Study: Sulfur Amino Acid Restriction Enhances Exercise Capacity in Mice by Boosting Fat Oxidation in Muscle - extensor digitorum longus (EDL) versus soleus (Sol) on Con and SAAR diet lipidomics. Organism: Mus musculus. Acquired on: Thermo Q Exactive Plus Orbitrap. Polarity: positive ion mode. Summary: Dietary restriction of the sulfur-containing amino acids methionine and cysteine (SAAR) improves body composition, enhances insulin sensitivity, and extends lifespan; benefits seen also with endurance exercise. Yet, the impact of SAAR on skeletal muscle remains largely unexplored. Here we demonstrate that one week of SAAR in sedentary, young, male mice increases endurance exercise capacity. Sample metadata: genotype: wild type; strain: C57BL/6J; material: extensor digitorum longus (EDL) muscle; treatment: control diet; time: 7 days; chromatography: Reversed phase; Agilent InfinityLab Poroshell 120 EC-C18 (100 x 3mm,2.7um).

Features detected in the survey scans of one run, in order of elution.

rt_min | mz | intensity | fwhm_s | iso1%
6.72 | 416.300 | 2.0e6 | 15 | -
6.72 | 532.312 | 1.9e6 | 47 | -
6.72 | 502.338 | 1.8e6 | 56 | -
6.72 | 516.317 | 1.6e6 | 35 | -
6.72 | 678.370 | 1.1e6 | 46 | -
6.72 | 329.175 | 1.1e6 | 14 | -
6.72 | 470.348 | 9.9e5 | 58 | -
6.72 | 652.391 | 8.8e5 | 57 | -
6.72 | 724.412 | 8.5e5 | 51 | -
6.72 | 544.348 | 8.3e5 | 54 | -
6.72 | 253.143 | 8.2e5 | 24 | -
6.72 | 830.439 | 7.9e5 | 17 | -
6.72 | 454.316 | 7.4e5 | 50 | -
6.72 | 814.444 | 7.3e5 | 32 | -
6.72 | 798.449 | 6.6e5 | 35 | -
6.72 | 572.343 | 6.6e5 | 54 | -
6.72 | 660.396 | 6.1e5 | 60 | -
6.72 | 481.241 | 5.8e5 | 39 | -
6.72 | 558.327 | 5.4e5 | 8 | -
6.74 | 325.237 | 1.9e6 | 11 | -
6.74 | 430.316 | 1.3e6 | 63 | -
6.74 | 844.454 | 1.3e6 | 35 | 43
6.74 | 620.328 | 9.8e5 | 40 | -
6.74 | 736.412 | 9.3e5 | 56 | -
6.74 | 560.380 | 8.6e5 | 78 | -
6.74 | 646.380 | 8.4e5 | 58 | -
6.74 | 842.439 | 8.2e5 | 24 | -
6.74 | 722.396 | 6.4e5 | 53 | -
6.74 | 539.283 | 5.7e5 | 33 | -
6.74 | 630.385 | 5.7e5 | 47 | -
6.76 | 696.380 | 2.0e6 | 54 | -
6.76 | 645.309 | 1.8e6 | 21 | 33
6.76 | 664.391 | 1.5e6 | 64 | -
6.76 | 456.332 | 1.5e6 | 35 | -
6.76 | 251.128 | 1.2e6 | 13 | -
6.76 | 311.221 | 1.2e6 | 31 | -
6.76 | 279.195 | 1.1e6 | 42 | -
6.76 | 316.248 | 1.1e6 | 10 | -
6.76 | 486.343 | 1.1e6 | 76 | -
6.76 | 756.401 | 1.1e6 | 35 | -
